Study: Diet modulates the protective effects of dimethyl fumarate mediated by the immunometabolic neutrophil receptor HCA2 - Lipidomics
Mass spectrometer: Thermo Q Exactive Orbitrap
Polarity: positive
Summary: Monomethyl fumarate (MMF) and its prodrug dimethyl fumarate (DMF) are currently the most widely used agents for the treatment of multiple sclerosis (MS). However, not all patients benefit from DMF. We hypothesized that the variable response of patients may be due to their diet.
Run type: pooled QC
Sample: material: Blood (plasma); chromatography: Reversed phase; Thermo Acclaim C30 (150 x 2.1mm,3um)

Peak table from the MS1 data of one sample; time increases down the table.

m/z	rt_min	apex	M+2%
1068.351	18.23	6.2e5	97
945.696	18.25	9.3e5	23
940.742	18.25	8.3e5	23
920.740	18.25	3.6e5	-
915.785	18.25	2.6e5	-
843.648	18.25	1.7e5	-
838.694	18.25	1.7e5	18
961.669	18.25	1.6e5	-
1014.789	18.25	1.2e5	-
995.711	18.27	4.2e5	26
888.766	18.27	3.5e5	-
1203.337	18.27	2.7e5	72
894.727	18.27	2.6e5	-
1202.336	18.27	2.2e5	-
914.725	18.27	1.4e5	-
966.756	18.27	1.4e5	-
990.754	18.30	3.6e5	27
1045.727	18.30	1.9e5	34
1040.769	18.30	1.8e5	-
919.680	18.30	1.6e5	-
674.642	18.33	1.4e6	12
939.705	18.33	3.7e5	-
934.750	18.33	2.9e5	23
819.644	18.33	2.4e5	-
622.650	18.33	1.6e5	-
652.660	18.35	8.4e5	11
846.731	18.35	2.4e5	23
890.781	18.35	2.0e5	-
634.650	18.35	2.0e5	-
867.705	18.35	1.1e5	-
855.742	18.38	2.1e5	-
702.863	18.38	1.6e5	-
840.683	18.38	1.2e5	-
833.584	18.40	1.2e6	22
869.663	18.40	8.4e5	22
864.708	18.40	8.3e5	22
854.676	18.40	5.3e5	16
1612.232	18.40	3.2e5	67
869.721	18.40	2.3e5	-
713.550	18.40	1.7e5	-
777.618	18.40	1.5e5	-
853.681	18.40	1.4e5	-
885.637	18.40	1.3e5	-
755.616	18.40	1.2e5	-
686.642	18.50	8.5e5	11
687.569	18.50	3.0e5	-
967.819	18.50	2.2e5	23
990.790	18.50	1.7e5	-
664.660	18.50	1.6e5	-
1012.769	18.50	1.5e5	-
793.631	18.52	1.5e6	-
788.675	18.52	1.1e6	-
646.650	18.52	3.1e5	14
809.608	18.52	1.5e5	-
941.806	18.52	1.2e5	-
908.735	18.52	1.2e5	-
971.709	18.57	4.3e6	24
987.683	18.57	7.6e5	31
937.668	18.57	1.9e5	-
966.753	18.59	4.8e6	24
895.677	18.59	1.3e6	-
921.693	18.59	1.2e6	-
1021.724	18.59	7.1e5	27
915.704	18.59	2.7e5	-
890.722	18.63	1.7e6	-
1016.766	18.63	9.0e5	36
759.587	18.65	4.0e6	17
785.585	18.65	1.5e6	-
1428.183	18.65	1.3e6	46
786.592	18.65	1.3e6	-
712.593	18.65	1.0e6	-
753.670	18.65	7.3e5	-
815.695	18.65	7.1e5	-
914.779	18.65	6.8e5	-
717.664	18.65	6.4e5	-
921.561	18.65	5.9e5	-
802.574	18.65	5.9e5	-
1480.209	18.65	4.7e5	-
853.574	18.65	4.7e5	-
1617.306	18.65	4.4e5	-
859.696	18.65	4.0e5	-
1015.563	18.65	3.6e5	-
854.741	18.65	3.6e5	-
910.747	18.65	3.4e5	-
894.722	18.65	3.1e5	-
881.757	18.65	3.0e5	-
801.574	18.65	2.6e5	-
1666.318	18.65	2.3e5	-
911.532	18.65	2.1e5	-
938.550	18.65	2.0e5	-
1006.538	18.65	2.0e5	-
353.047	18.65	1.7e5	-
845.716	18.65	1.5e5	-
549.541	18.65	1.2e5	-
369.351	18.65	1.2e5	-
1433.268	18.69	5.4e6	41
840.705	18.69	2.9e6	24
916.737	18.69	2.7e6	19
493.423	18.69	2.5e6	-
1459.283	18.69	1.3e6	58
